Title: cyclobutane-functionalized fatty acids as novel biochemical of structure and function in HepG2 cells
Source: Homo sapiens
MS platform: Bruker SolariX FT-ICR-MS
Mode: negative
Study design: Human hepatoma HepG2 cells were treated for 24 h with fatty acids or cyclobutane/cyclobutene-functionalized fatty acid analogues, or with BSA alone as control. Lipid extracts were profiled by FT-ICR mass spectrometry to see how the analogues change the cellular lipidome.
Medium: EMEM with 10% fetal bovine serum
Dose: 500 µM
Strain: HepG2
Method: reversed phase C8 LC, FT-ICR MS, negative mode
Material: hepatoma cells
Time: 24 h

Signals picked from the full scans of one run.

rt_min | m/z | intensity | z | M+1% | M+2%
34.97 | 827.084 | 1.0e5 | - | - | -
34.99 | 748.552 | 8.8e4 | - | - | -
35.02 | 459.196 | 1.1e5 | - | - | -
35.09 | 805.560 | 1.2e5 | - | - | -
35.13 | 258.858 | 7.1e4 | - | - | -
35.16 | 806.573 | 8.2e4 | - | - | -
35.28 | 806.573 | 1.0e5 | - | - | -
35.30 | 776.545 | 8.6e4 | - | - | -
35.30 | 748.552 | 8.1e4 | - | - | -
35.34 | 819.530 | 7.5e4 | - | - | -
35.37 | 804.544 | 1.1e5 | - | - | -
35.37 | 827.083 | 1.1e5 | - | - | -
35.42 | 671.069 | 9.2e4 | - | - | -
35.46 | 806.573 | 1.2e5 | - | - | -
35.51 | 751.515 | 1.1e5 | - | - | -
35.58 | 750.568 | 1.2e5 | - | - | -
35.61 | 774.511 | 9.3e4 | - | - | -
35.61 | 814.539 | 9.1e4 | - | - | -
35.61 | 258.858 | 7.6e4 | - | - | -
35.66 | 819.530 | 1.3e5 | - | - | -
35.75 | 671.068 | 1.0e5 | - | - | -
35.76 | 805.561 | 9.0e4 | - | - | -
35.84 | 804.542 | 9.6e4 | - | - | -
35.87 | 776.508 | 1.2e5 | - | - | -
35.91 | 768.536 | 8.8e4 | - | - | -
35.91 | 794.519 | 8.3e4 | - | - | -
35.93 | 807.575 | 7.7e4 | - | - | -
36.03 | 750.569 | 1.1e5 | - | - | -
36.03 | 794.550 | 7.8e4 | - | - | -
36.09 | 805.560 | 1.3e5 | - | - | -
36.09 | 671.068 | 1.3e5 | - | - | -
36.21 | 857.653 | 1.0e5 | - | - | -
36.21 | 459.197 | 7.3e4 | - | - | -
36.25 | 751.516 | 1.1e5 | - | - | -
36.27 | 748.553 | 1.2e5 | - | - | -
36.33 | 814.540 | 9.7e4 | - | - | -
36.34 | 671.068 | 1.2e5 | - | - | -
36.43 | 774.511 | 1.2e5 | - | - | -
36.52 | 805.560 | 1.0e5 | - | - | -
36.52 | 258.858 | 6.5e4 | - | - | -
36.58 | 776.508 | 8.5e4 | - | - | -
36.61 | 844.510 | 1.2e5 | - | - | -
36.64 | 857.654 | 9.5e4 | - | - | -
36.82 | 805.561 | 1.2e5 | - | - | -
36.90 | 844.510 | 1.1e5 | - | - | -
36.90 | 751.516 | 1.1e5 | - | - | -
36.99 | 768.538 | 9.0e4 | - | - | -
37.00 | 774.511 | 1.0e5 | - | - | -
37.06 | 844.510 | 1.2e5 | - | - | -
37.11 | 857.652 | 8.7e4 | - | - | -
37.18 | 794.551 | 8.2e4 | - | - | -
37.21 | 819.532 | 8.7e4 | - | - | -
37.23 | 671.068 | 1.2e5 | - | - | -
37.30 | 751.516 | 1.1e5 | - | - | -
37.39 | 774.509 | 1.1e5 | - | - | -
37.41 | 748.552 | 1.0e5 | - | - | -
37.44 | 776.508 | 7.8e4 | - | - | -
37.45 | 805.561 | 1.2e5 | - | - | -
37.53 | 650.810 | 6.1e4 | - | - | -
37.63 | 830.567 | 8.0e4 | - | - | -
37.65 | 1421.885 | 9.5e4 | - | - | -
37.68 | 671.068 | 1.2e5 | - | - | -
37.74 | 459.196 | 1.1e5 | - | - | -
37.80 | 751.515 | 1.0e5 | - | - | -
37.81 | 807.576 | 9.6e4 | - | - | -
37.83 | 857.653 | 1.1e5 | - | - | -
37.86 | 861.500 | 7.9e4 | - | - | -
37.87 | 776.508 | 1.2e5 | - | - | -
37.90 | 1422.887 | 1.2e5 | - | - | -
37.93 | 819.531 | 1.2e5 | - | - | -
37.94 | 794.553 | 7.8e4 | - | - | -
37.97 | 805.561 | 1.1e5 | - | - | -
38.02 | 854.568 | 9.6e4 | - | - | -
38.02 | 804.544 | 8.5e4 | - | - | -
38.02 | 258.858 | 6.3e4 | - | - | -
38.11 | 857.654 | 1.1e5 | - | - | -
38.26 | 776.508 | 9.3e4 | - | - | -
38.26 | 774.510 | 9.2e4 | - | - | -
38.33 | 805.560 | 1.1e5 | - | - | -
38.33 | 857.652 | 1.0e5 | - | - | -
38.35 | 750.569 | 1.3e5 | - | - | -
38.39 | 751.515 | 9.9e4 | - | - | -
38.39 | 854.570 | 8.9e4 | - | - | -
38.41 | 650.487 | 6.7e4 | - | - | -
38.59 | 748.550 | 8.0e4 | - | - | -
38.71 | 804.544 | 8.5e4 | - | - | -
38.74 | 751.515 | 1.0e5 | - | - | -
38.80 | 830.573 | 9.0e4 | - | - | -
38.83 | 854.570 | 1.1e5 | - | - | -
38.92 | 258.858 | 6.3e4 | - | - | -
38.96 | 805.561 | 9.6e4 | - | - | -
38.96 | 794.518 | 8.2e4 | - | - | -
39.02 | 819.530 | 9.5e4 | - | - | -
39.17 | 870.525 | 8.3e4 | - | - | -
39.33 | 807.576 | 8.2e4 | - | - | -
39.35 | 1370.864 | 1.2e5 | - | - | -
39.35 | 776.508 | 9.1e4 | - | - | -
39.41 | 804.542 | 9.9e4 | - | - | -
39.48 | 793.516 | 1.2e5 | - | - | -
39.51 | 751.516 | 8.9e4 | - | - | -
39.56 | 805.561 | 1.3e5 | - | - | -
39.68 | 793.515 | 9.1e4 | - | - | -
39.71 | 981.096 | 8.8e4 | - | - | -
39.72 | 1369.861 | 1.2e5 | - | - | -
39.72 | 1396.872 | 1.1e5 | - | - | -
39.72 | 807.575 | 9.0e4 | - | - | -
39.75 | 776.508 | 9.4e4 | - | - | -
39.80 | 751.515 | 8.9e4 | - | - | -
39.90 | 857.652 | 1.1e5 | - | - | -
39.93 | 751.516 | 8.9e4 | - | - | -
39.95 | 870.526 | 1.1e5 | - | - | -
39.96 | 748.552 | 9.8e4 | - | - | -
40.01 | 793.515 | 1.1e5 | - | - | -
40.04 | 805.560 | 1.2e5 | - | - | -
40.08 | 459.196 | 1.2e5 | - | - | -
40.11 | 1449.914 | 1.2e5 | - | - | -
40.11 | 793.516 | 1.0e5 | - | - | -
40.29 | 459.196 | 6.9e4 | - | - | -
40.32 | 805.561 | 1.0e5 | - | - | -
40.33 | 776.545 | 7.2e4 | - | - | -
40.38 | 793.516 | 1.1e5 | - | - | -
40.45 | 751.515 | 9.9e4 | - | - | -
40.53 | 855.572 | 7.3e4 | - | - | -
40.59 | 807.576 | 8.3e4 | - | - | -
40.60 | 776.508 | 8.5e4 | - | - | -
40.65 | 854.569 | 1.2e5 | - | - | -
40.65 | 819.531 | 7.4e4 | - | - | -
40.71 | 805.561 | 8.5e4 | - | - | -
40.89 | 1399.894 | 1.1e5 | - | - | -
40.92 | 766.522 | 7.3e4 | - | - | -
40.98 | 857.653 | 9.6e4 | - | - | -
40.98 | 981.100 | 9.1e4 | - | - | -
41.01 | 878.567 | 1.3e5 | - | - | -
41.04 | 459.197 | 9.2e4 | - | - | -
41.13 | 858.659 | 8.5e4 | - | - | -
41.14 | 776.507 | 7.2e4 | - | - | -
41.32 | 649.336 | 9.1e4 | - | - | -
41.42 | 747.549 | 9.7e4 | - | - | -
41.42 | 793.517 | 8.7e4 | - | - | -
41.48 | 857.652 | 1.2e5 | - | - | -
41.48 | 649.246 | 7.7e4 | - | - | -
41.51 | 649.186 | 6.1e4 | - | - | -
41.78 | 805.560 | 9.1e4 | - | - | -
41.80 | 878.569 | 1.0e5 | - | - | -
41.81 | 751.515 | 8.9e4 | - | - | -
41.81 | 807.574 | 8.4e4 | - | - | -
41.95 | 1373.883 | 1.1e5 | - | - | -
41.96 | 827.083 | 1.2e5 | - | - | -
41.99 | 747.549 | 8.0e4 | - | - | -
42.02 | 459.197 | 7.7e4 | - | - | -
42.17 | 669.087 | 5.8e4 | - | - | -
42.20 | 1373.882 | 1.2e5 | - | - | -
42.25 | 870.525 | 1.1e5 | - | - | -
42.26 | 778.532 | 1.2e5 | - | - | -
42.29 | 981.099 | 9.3e4 | - | - | -
42.35 | 793.516 | 8.0e4 | - | - | -
42.37 | 805.560 | 1.1e5 | - | - | -
42.47 | 1399.897 | 1.1e5 | - | - | -
42.47 | 459.197 | 8.8e4 | - | - | -
42.52 | 878.569 | 8.7e4 | - | - | -
42.53 | 1425.908 | 8.1e4 | - | - | -
42.58 | 870.524 | 8.9e4 | - | - | -
42.68 | 804.542 | 1.0e5 | - | - | -
42.73 | 1399.892 | 1.1e5 | - | - | -
42.74 | 805.561 | 9.4e4 | - | - | -
42.95 | 855.572 | 8.2e4 | - | - | -
43.01 | 1425.923 | 1.1e5 | - | - | -
43.01 | 793.516 | 1.1e5 | - | - | -
43.01 | 870.523 | 7.9e4 | - | - | -
43.02 | 671.068 | 1.2e5 | - | - | -
43.02 | 832.585 | 6.4e4 | - | - | -
43.04 | 1451.928 | 1.2e5 | - | - | -
43.10 | 459.196 | 8.4e4 | - | - | -
43.14 | 778.531 | 1.2e5 | - | - | -
43.16 | 807.575 | 1.3e5 | - | - | -
43.25 | 459.197 | 8.7e4 | - | - | -
43.29 | 747.549 | 9.3e4 | - | - | -
43.29 | 1423.902 | 8.7e4 | - | - | -
43.34 | 805.561 | 9.3e4 | - | - | -
43.38 | 778.532 | 1.0e5 | - | - | -
43.47 | 857.653 | 9.8e4 | - | - | -
43.55 | 778.531 | 1.2e5 | - | - | -
43.59 | 807.575 | 9.1e4 | - | - | -
43.61 | 870.525 | 1.0e5 | - | - | -
43.61 | 751.515 | 8.6e4 | - | - | -
43.65 | 1397.884 | 1.0e5 | - | - | -
43.73 | 857.652 | 1.1e5 | - | - | -
43.89 | 793.516 | 8.6e4 | - | - | -
43.94 | 832.589 | 8.0e4 | - | - | -
44.00 | 747.550 | 8.3e4 | - | - | -
44.00 | 459.196 | 7.5e4 | - | - | -
44.07 | 858.655 | 9.8e4 | - | - | -
44.09 | 778.532 | 1.2e5 | - | - | -
44.10 | 671.069 | 1.2e5 | - | - | -
44.23 | 766.521 | 8.6e4 | - | - | -
44.28 | 1453.939 | 1.1e5 | - | - | -
44.31 | 807.575 | 1.2e5 | - | - | -
44.43 | 459.197 | 1.1e5 | - | - | -
44.43 | 832.586 | 9.8e4 | - | - | -
44.61 | 855.573 | 1.2e5 | - | - | -
44.73 | 459.197 | 8.8e4 | - | - | -
44.79 | 807.577 | 1.2e5 | - | - | -
44.85 | 804.543 | 7.7e4 | - | - | -
44.88 | 844.510 | 1.1e5 | - | - | -
44.95 | 778.531 | 1.3e5 | - | - | -
45.06 | 1453.936 | 1.2e5 | - | - | -
45.07 | 459.197 | 8.0e4 | - | - | -
45.09 | 805.561 | 1.0e5 | - | - | -
45.37 | 827.084 | 1.2e5 | - | - | -
45.37 | 778.530 | 1.1e5 | - | - | -
45.37 | 844.510 | 1.0e5 | - | - | -
45.41 | 793.515 | 8.5e4 | - | - | -
45.47 | 855.572 | 1.3e5 | - | - | -
45.49 | 459.197 | 1.1e5 | - | - | -
45.55 | 830.559 | 6.9e4 | - | - | -
45.56 | 981.099 | 1.2e5 | - | - | -
45.58 | 857.653 | 9.8e4 | - | - | -
45.86 | 844.511 | 1.2e5 | - | - | -
45.86 | 459.196 | 8.7e4 | - | - | -
45.86 | 805.561 | 8.5e4 | - | - | -
45.88 | 878.568 | 1.2e5 | - | - | -
46.07 | 747.550 | 9.2e4 | - | - | -
46.09 | 778.531 | 8.3e4 | - | - | -
46.12 | 649.383 | 7.2e4 | - | - | -
46.21 | 1451.931 | 1.2e5 | - | - | -
46.21 | 857.652 | 1.1e5 | - | - | -
46.25 | 1452.937 | 8.7e4 | - | - | -
46.26 | 805.560 | 1.0e5 | - | - | -
46.35 | 855.572 | 8.8e4 | - | - | -
46.40 | 768.537 | 7.8e4 | - | - | -
46.55 | 844.511 | 1.0e5 | - | - | -
46.55 | 832.586 | 9.0e4 | - | - | -
46.67 | 857.652 | 1.3e5 | - | - | -
46.71 | 981.100 | 1.0e5 | - | - | -
46.76 | 855.573 | 1.2e5 | - | - | -
46.77 | 804.542 | 7.4e4 | - | - | -
46.80 | 805.561 | 1.0e5 | - | - | -
46.85 | 459.196 | 6.1e4 | - | - | -
46.97 | 878.568 | 1.2e5 | - | - | -
47.01 | 747.549 | 8.7e4 | - | - | -
47.03 | 855.572 | 1.1e5 | - | - | -
47.04 | 832.585 | 8.1e4 | - | - | -
47.13 | 1425.915 | 1.3e5 | - | - | -
47.15 | 768.537 | 1.0e5 | - | - | -
47.21 | 807.576 | 1.2e5 | - | - | -
47.35 | 649.660 | 8.0e4 | - | - | -
47.41 | 878.569 | 1.0e5 | - | - | -
47.58 | 981.097 | 1.2e5 | - | - | -
48.03 | 857.652 | 1.1e5 | - | - | -
48.12 | 778.531 | 7.5e4 | - | - | -
48.28 | 1399.905 | 1.2e5 | - | - | -
48.28 | 870.523 | 7.2e4 | - | - | -
48.37 | 878.568 | 1.1e5 | - | - | -
48.50 | 844.511 | 1.1e5 | - | - | -
48.50 | 459.197 | 8.6e4 | - | - | -
48.56 | 805.559 | 1.0e5 | - | - | -
48.62 | 857.653 | 1.0e5 | - | - | -
48.64 | 878.568 | 1.2e5 | - | - | -
48.74 | 742.523 | 8.1e4 | - | - | -
48.79 | 981.098 | 8.7e4 | - | - | -
48.83 | 747.549 | 9.7e4 | - | - | -
48.85 | 805.560 | 7.9e4 | - | - | -
48.89 | 832.587 | 9.5e4 | - | - | -
48.95 | 1453.939 | 1.0e5 | - | - | -
49.04 | 855.572 | 8.8e4 | - | - | -
49.13 | 830.563 | 9.1e4 | - | - | -
49.25 | 981.100 | 1.2e5 | - | - | -
49.31 | 459.196 | 1.0e5 | - | - | -
49.31 | 855.574 | 8.7e4 | - | - | -
49.42 | 844.511 | 9.2e4 | - | - | -
49.55 | 878.568 | 1.3e5 | - | - | -
49.58 | 855.573 | 1.2e5 | - | - | -
49.63 | 1453.947 | 1.3e5 | - | - | -
49.63 | 805.560 | 1.3e5 | - | - | -
49.64 | 1428.932 | 1.2e5 | - | - | -
49.78 | 750.512 | 1.3e5 | - | - | -
49.81 | 981.096 | 1.2e5 | - | - | -
49.81 | 844.510 | 1.1e5 | - | - | -
49.87 | 805.560 | 1.2e5 | - | - | -
49.87 | 459.197 | 1.1e5 | - | - | -
50.05 | 855.573 | 1.2e5 | - | - | -
50.28 | 844.510 | 1.1e5 | - | - | -
50.43 | 459.197 | 9.1e4 | - | - | -
50.45 | 1454.945 | 9.6e4 | - | - | -
50.57 | 747.549 | 1.1e5 | - | - | -
50.58 | 844.511 | 1.1e5 | - | - | -
50.64 | 858.655 | 8.6e4 | - | - | -
50.67 | 223.036 | 5.7e4 | - | - | -
50.94 | 830.573 | 8.3e4 | - | - | -
50.99 | 768.537 | 1.2e5 | - | - | -
51.08 | 981.100 | 1.0e5 | - | - | -
51.08 | 814.540 | 9.4e4 | - | - | -
51.11 | 845.514 | 1.2e5 | - | - | -
51.12 | 1453.946 | 1.3e5 | - | - | -
51.12 | 831.576 | 1.0e5 | - | - | -
51.14 | 768.537 | 1.1e5 | - | - | -
51.17 | 830.575 | 1.1e5 | - | - | -
51.20 | 776.508 | 1.2e5 | - | - | -
51.21 | 817.548 | 1.2e5 | - | - | -
51.21 | 897.541 | 1.1e5 | - | - | -
51.22 | 267.531 | 6.7e4 | - | - | -
51.24 | 778.546 | 1.2e5 | - | - | -
51.28 | 258.858 | 8.1e4 | - | - | -
51.31 | 942.539 | 1.0e5 | - | - | -
51.31 | 276.204 | 8.5e4 | - | - | -
51.34 | 828.577 | 1.1e5 | - | - | -
51.36 | 672.068 | 9.3e4 | - | - | -
51.39 | 982.103 | 8.6e4 | - | - | -
51.40 | 897.542 | 1.2e5 | - | - | -
51.40 | 836.499 | 9.6e4 | - | - | -
51.40 | 834.592 | 8.8e4 | - | - | -
51.42 | 751.515 | 1.3e5 | - | - | -
51.43 | 875.560 | 1.0e5 | - | - | -
51.43 | 249.870 | 6.3e4 | - | - | -
51.52 | 831.576 | 1.1e5 | - | - | -
51.52 | 828.577 | 1.0e5 | - | - | -
51.54 | 806.592 | 1.0e5 | - | - | -
51.54 | 828.086 | 7.6e4 | - | - | -
51.55 | 748.552 | 1.1e5 | - | - | -
51.57 | 816.556 | 1.2e5 | - | - | -
51.58 | 826.539 | 1.0e5 | - | - | -
51.58 | 268.875 | 8.9e4 | - | - | -
51.63 | 828.535 | 1.0e5 | - | - | -
51.66 | 836.500 | 1.0e5 | - | - | -
51.67 | 223.036 | 6.8e4 | - | - | -
51.72 | 858.656 | 1.3e5 | - | - | -
51.90 | 223.036 | 6.8e4 | - | - | -
51.91 | 272.006 | 8.7e4 | - | - | -
52.06 | 456.802 | 8.4e4 | - | - | -
52.38 | 223.036 | 6.3e4 | - | - | -
52.91 | 982.101 | 7.3e4 | - | - | -
53.05 | 223.036 | 6.9e4 | - | - | -
53.15 | 223.036 | 5.0e4 | - | - | -
53.33 | 223.036 | 6.1e4 | - | - | -
53.62 | 981.099 | 1.2e5 | - | - | -
53.69 | 223.036 | 5.9e4 | - | - | -
53.75 | 982.103 | 8.9e4 | - | - | -
54.04 | 649.655 | 6.1e4 | - | - | -
54.74 | 981.099 | 1.2e5 | - | - | -
54.74 | 223.036 | 6.6e4 | - | - | -
55.43 | 981.100 | 1.0e5 | - | - | -
55.62 | 981.099 | 1.2e5 | - | - | -
56.10 | 981.100 | 1.1e5 | - | - | -
56.61 | 223.036 | 6.2e4 | - | - | -
56.70 | 828.086 | 7.1e4 | - | - | -
57.04 | 223.036 | 5.7e4 | - | - | -
57.07 | 650.388 | 8.0e4 | - | - | -
57.23 | 981.100 | 1.3e5 | - | - | -
57.70 | 223.036 | 6.7e4 | - | - | -
57.83 | 981.098 | 1.0e5 | - | - | -
58.34 | 981.099 | 1.0e5 | - | - | -
58.34 | 669.086 | 8.4e4 | - | - | -
58.55 | 981.100 | 9.8e4 | - | - | -
58.91 | 981.099 | 1.1e5 | - | - | -
59.21 | 981.099 | 8.6e4 | - | - | -
59.39 | 223.036 | 5.2e4 | - | - | -
